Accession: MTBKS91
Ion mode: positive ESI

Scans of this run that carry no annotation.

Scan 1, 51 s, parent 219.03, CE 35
large	126.04, 157.01, 159.07, 174.97, 178.05, 189.31, 200.36
medium	89.09

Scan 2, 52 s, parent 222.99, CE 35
large	204.95
medium	162.98, 205.90

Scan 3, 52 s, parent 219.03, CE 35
large	147.11

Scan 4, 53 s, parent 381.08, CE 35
large	200.96, 218.97
medium	212.90, 222.97, 247.92, 291.13, 296.80, 334.95, 363.24, 364.12

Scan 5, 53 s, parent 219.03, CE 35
large	136.29, 178.14, 200.28

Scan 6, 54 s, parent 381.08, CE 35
large	200.99, 219.02
medium	362.04, 363.75
small	247.97

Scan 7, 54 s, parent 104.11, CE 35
large	59.86, 86.17, 87.00

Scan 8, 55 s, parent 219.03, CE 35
large	73.10, 84.54, 89.00, 124.12, 184.09, 186.17, 189.19, 200.25
medium	130.08

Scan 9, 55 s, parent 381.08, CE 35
large	201.00, 219.04

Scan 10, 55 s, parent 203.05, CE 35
large	113.07, 129.11, 143.08, 185.06
medium	88.10, 115.19, 116.03, 133.17, 158.23, 172.13, 186.17
small	112.01, 173.15, 182.97

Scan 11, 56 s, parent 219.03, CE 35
large	159.23, 172.23
medium	89.28, 128.19, 129.15, 154.50, 181.99, 184.14, 186.16, 189.19, 191.14, 200.13, 201.21, 202.19

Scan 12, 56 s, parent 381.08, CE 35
large	201.06, 219.00

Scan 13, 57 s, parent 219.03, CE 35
large	159.14
medium	128.12, 130.18, 154.11, 172.24, 173.21, 176.21, 184.20, 200.17, 201.25, 202.13
small	99.18

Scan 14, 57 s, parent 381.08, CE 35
large	201.02, 218.97

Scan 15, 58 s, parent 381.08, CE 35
large	201.06, 219.05

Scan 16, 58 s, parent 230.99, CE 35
large	171.20, 182.17, 184.14, 187.18, 194.02, 212.11, 213.19, 214.06, 222.31
medium	89.14, 155.91, 169.29, 183.34, 221.11

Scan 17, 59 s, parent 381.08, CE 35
large	201.10, 219.07

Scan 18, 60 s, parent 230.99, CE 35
large	142.10, 143.15, 171.09, 182.21, 185.11, 187.09, 212.07, 213.27
medium	127.02, 135.02, 144.14, 159.09, 184.22, 194.18

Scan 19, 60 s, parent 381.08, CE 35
large	200.98, 218.92
medium	363.01

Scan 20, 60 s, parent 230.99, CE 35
large	143.11, 151.99, 181.98, 185.12, 212.06, 213.08
medium	69.79, 142.23, 170.10, 171.03, 188.26, 189.09, 194.18, 201.11

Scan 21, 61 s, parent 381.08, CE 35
large	201.02, 219.04

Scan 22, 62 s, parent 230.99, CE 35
large	143.18, 148.78, 170.29, 171.14, 182.17, 185.11, 194.12, 202.12, 212.18, 213.00
medium	84.09, 183.21, 184.14, 201.05

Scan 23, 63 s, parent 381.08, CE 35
large	201.00, 218.98

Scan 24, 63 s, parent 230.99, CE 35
large	182.17, 184.37, 194.18, 212.18, 213.19
medium	71.02, 143.12, 153.20, 155.13, 171.14, 185.16, 187.08, 202.08, 211.09

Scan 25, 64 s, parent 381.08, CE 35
large	201.10, 219.06

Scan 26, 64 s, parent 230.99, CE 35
large	182.05, 212.20, 213.07
medium	129.05, 132.18, 143.14, 168.06, 183.99, 185.13, 186.68, 194.11, 203.15, 213.99, 222.72

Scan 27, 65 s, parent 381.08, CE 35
large	200.98, 219.02
medium	362.10
small	251.18

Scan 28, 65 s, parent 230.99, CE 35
large	212.05, 213.05
medium	81.09, 142.17, 143.13, 175.16, 184.29, 185.12, 187.23, 190.11, 199.17, 201.12, 202.16, 203.17

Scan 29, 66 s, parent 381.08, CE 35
large	200.99, 219.04
medium	251.22, 362.35

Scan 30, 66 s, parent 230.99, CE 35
large	185.11, 203.21, 212.08, 213.19
medium	86.06, 127.13, 142.19, 143.18, 171.08, 176.37, 183.56, 186.18, 202.30, 214.18

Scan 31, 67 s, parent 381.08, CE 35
large	200.99, 219.03
medium	251.16, 290.28, 362.00, 363.11
small	291.03, 320.10

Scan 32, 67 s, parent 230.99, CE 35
large	142.15, 182.21, 184.29, 203.19, 212.29, 213.14
medium	130.18, 171.20, 183.33, 185.15, 201.03, 202.25, 214.19, 221.08

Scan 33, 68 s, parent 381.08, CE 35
large	200.96, 219.02
medium	234.16, 251.14, 290.91, 362.22, 363.14

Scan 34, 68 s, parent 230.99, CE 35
large	170.98, 185.25, 194.18, 203.13, 212.17, 213.15, 214.16
medium	135.02, 142.25, 182.20, 184.29, 187.21, 195.17, 202.16

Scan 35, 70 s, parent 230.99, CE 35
large	212.06, 213.08
medium	142.13, 170.20, 171.14, 175.15, 182.31, 184.38, 185.05, 194.13, 195.21, 201.31, 202.20, 221.32

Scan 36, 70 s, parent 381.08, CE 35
large	201.06, 218.96
medium	251.13, 290.15, 321.11, 336.09, 362.17, 363.08
small	234.09, 290.99

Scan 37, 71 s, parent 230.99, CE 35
large	185.07, 212.11, 213.02
medium	128.04, 129.04, 143.07, 175.07, 182.22, 184.11, 187.17, 194.04, 195.16, 201.97, 203.16

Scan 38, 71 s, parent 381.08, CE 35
large	201.03, 218.99
medium	234.03, 251.11, 290.16, 291.10, 318.19, 336.11, 362.12, 363.14

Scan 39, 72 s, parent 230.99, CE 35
large	212.08, 213.09
medium	129.09, 171.21, 182.19, 184.21, 185.05, 187.05, 194.09, 195.21, 202.20, 203.19, 214.13, 222.15

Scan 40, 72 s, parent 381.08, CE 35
large	200.99, 219.06, 251.00, 362.02
medium	202.04, 290.19, 291.06, 318.03, 321.02, 363.08
small	234.15

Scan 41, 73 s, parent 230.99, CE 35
large	185.11, 212.09, 213.11
medium	129.00, 143.13, 157.14, 171.09, 182.19, 184.25, 187.09, 189.10, 194.18, 202.19, 203.30

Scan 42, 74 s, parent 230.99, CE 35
large	185.15, 194.17, 212.06, 213.11
medium	171.08, 182.13, 184.13, 187.10, 189.09, 195.15, 201.06, 202.10, 203.13, 214.13

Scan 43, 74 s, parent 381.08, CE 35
large	200.98, 218.98, 251.16, 336.03, 362.01, 363.13
medium	234.10, 290.30, 318.04, 320.10, 321.14, 332.08, 337.12, 351.15

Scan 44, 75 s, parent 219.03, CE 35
large	159.06
medium	160.08, 172.12, 173.12, 200.11, 201.11
small	176.10, 191.05, 202.15

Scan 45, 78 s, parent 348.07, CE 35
large	136.07

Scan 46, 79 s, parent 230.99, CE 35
large	212.17, 213.16
medium	129.09, 182.20, 184.09, 185.16, 186.17, 187.07, 189.17, 194.06, 198.92, 202.24, 203.20, 214.13

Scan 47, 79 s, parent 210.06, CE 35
large	193.05
medium	175.04

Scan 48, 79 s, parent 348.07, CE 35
large	136.07

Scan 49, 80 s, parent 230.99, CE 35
large	212.23, 213.07
medium	142.32, 142.99, 158.31, 171.10, 183.14, 184.13, 185.19, 187.06, 194.26, 199.96, 202.23, 203.20

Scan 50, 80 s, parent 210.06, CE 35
large	193.05
medium	175.07

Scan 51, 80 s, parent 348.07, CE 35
large	135.93

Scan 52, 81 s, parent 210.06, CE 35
large	193.06
medium	175.07

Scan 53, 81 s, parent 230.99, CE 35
large	212.17, 213.16
medium	149.94, 171.12, 184.16, 187.14, 201.75
small	170.43, 214.14

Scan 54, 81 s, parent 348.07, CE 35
large	136.03

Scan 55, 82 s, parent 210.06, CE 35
large	192.96
medium	175.08

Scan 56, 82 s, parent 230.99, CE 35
large	212.11, 213.10
medium	142.10, 143.18, 170.22, 175.17, 184.21, 185.15, 186.99, 189.12, 203.05

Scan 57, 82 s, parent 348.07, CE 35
large	135.97

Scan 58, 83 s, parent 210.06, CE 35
large	192.96
medium	175.06

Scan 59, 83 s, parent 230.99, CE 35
large	212.10, 212.99
medium	143.20, 171.12, 184.12, 185.16, 202.31, 203.13
small	214.16

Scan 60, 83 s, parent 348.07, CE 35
large	136.02

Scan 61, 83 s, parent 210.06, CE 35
large	192.94
medium	175.05

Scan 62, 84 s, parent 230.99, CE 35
large	213.10
medium	142.93, 170.08, 171.11, 184.11, 185.18, 187.04, 189.22, 203.13, 212.08, 224.42
small	195.15

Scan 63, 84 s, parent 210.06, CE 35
large	192.95
medium	175.04

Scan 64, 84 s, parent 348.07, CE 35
large	135.97

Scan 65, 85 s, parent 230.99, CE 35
large	212.12, 213.04
medium	142.19, 143.07, 157.12, 158.20, 184.17, 185.21, 187.00, 189.19, 194.16, 202.16, 203.13, 214.17

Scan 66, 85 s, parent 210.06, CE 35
large	193.02
medium	175.04

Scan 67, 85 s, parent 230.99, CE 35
large	212.20, 213.10
medium	128.95, 143.13, 171.08, 184.16, 185.22, 186.20, 187.10, 194.03, 202.17, 203.16
small	158.07

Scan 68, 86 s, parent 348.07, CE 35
large	136.06

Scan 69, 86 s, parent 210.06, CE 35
large	192.94
medium	175.05

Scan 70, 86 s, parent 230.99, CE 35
large	212.10, 213.00
medium	143.12, 170.57, 184.19, 185.13, 186.98, 189.17, 194.12, 195.13, 202.24, 203.23, 214.18
small	157.13

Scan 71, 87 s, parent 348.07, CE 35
large	135.98

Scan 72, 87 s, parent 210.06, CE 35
large	193.02
medium	175.03

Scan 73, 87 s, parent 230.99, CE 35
large	212.11, 213.05
medium	142.18, 143.04, 158.22, 182.20, 184.22, 185.07, 187.09, 189.06, 195.18, 202.21, 203.27, 214.22

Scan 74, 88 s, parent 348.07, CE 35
large	135.95

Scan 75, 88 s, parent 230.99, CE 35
large	212.08, 213.11
medium	143.09, 184.17, 185.15, 186.30, 187.07, 194.10, 195.12, 202.22, 203.10, 214.15
small	171.15

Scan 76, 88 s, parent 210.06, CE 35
large	192.92
medium	175.03

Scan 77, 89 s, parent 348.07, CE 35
large	136.07

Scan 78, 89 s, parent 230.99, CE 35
large	212.16, 213.10
medium	142.22, 143.05, 182.24, 184.10, 185.17, 187.12, 189.16, 194.30, 195.16, 202.24, 203.16, 214.23

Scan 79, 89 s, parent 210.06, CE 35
large	193.01
medium	175.06

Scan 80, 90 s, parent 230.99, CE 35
large	212.11, 213.05
medium	142.17, 143.26, 158.21, 182.13, 184.16, 185.20, 186.91, 194.09, 202.24, 203.08, 214.20
small	198.89

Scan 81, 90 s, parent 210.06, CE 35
large	192.91
medium	175.04

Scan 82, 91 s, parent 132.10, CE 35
large	86.11

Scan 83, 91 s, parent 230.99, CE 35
large	212.15, 213.06
medium	143.07, 158.18, 184.18, 185.09, 187.07, 189.14, 194.08, 201.95, 203.12, 214.16
small	156.07, 215.08

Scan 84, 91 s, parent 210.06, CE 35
large	192.89
medium	175.09

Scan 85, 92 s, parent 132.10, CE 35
large	86.00

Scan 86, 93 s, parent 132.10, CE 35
large	86.07

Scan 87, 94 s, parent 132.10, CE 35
large	86.09

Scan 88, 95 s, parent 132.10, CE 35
large	85.99

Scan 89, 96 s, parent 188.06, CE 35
large	170.04

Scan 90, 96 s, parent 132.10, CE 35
large	86.15

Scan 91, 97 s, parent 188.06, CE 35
large	169.95
